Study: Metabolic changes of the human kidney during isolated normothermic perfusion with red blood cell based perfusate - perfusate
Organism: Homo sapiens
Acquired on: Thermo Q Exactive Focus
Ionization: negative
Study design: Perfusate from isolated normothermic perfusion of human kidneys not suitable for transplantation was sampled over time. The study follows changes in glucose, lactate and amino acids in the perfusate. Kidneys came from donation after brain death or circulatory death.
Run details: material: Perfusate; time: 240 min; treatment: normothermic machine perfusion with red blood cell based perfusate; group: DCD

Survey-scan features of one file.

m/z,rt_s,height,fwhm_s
217.003,673,1.9e5,19
164.510,673,1.4e5,12
337.019,673,9.2e4,11
195.051,673,7.9e4,62
168.006,673,6.1e4,7
515.031,673,4.4e4,6
659.568,673,4.3e4,7
330.534,673,3.5e4,9
989.095,673,3.4e4,6
663.059,673,2.9e4,11
340.021,673,6.6e4,7
681.047,673,3.7e4,10
125.986,673,3.0e4,10
472.573,673,1.8e5,8
721.066,673,1.7e5,8
505.039,673,5.0e4,10
122.025,673,3.6e4,46
447.000,673,3.3e4,14
131.035,674,1.8e5,10
425.017,674,1.0e5,11
311.019,674,7.0e4,10
290.947,674,6.8e4,6
504.994,674,6.3e4,13
391.056,674,5.9e4,15
244.001,674,5.6e4,10
308.552,674,3.9e4,3
233.078,674,2.8e4,15
88.040,674,2.4e5,2
124.040,674,6.8e4,127
98.967,674,6.0e4,29
212.005,674,5.4e4,9
366.985,674,5.0e4,12
283.026,674,2.8e4,7
946.145,674,4.7e4,11
160.061,675,7.5e4,13
96.986,675,2.8e4,3
416.096,676,4.3e4,9
421.042,676,1.8e5,17
423.038,676,5.9e4,14
215.032,676,2.7e4,13
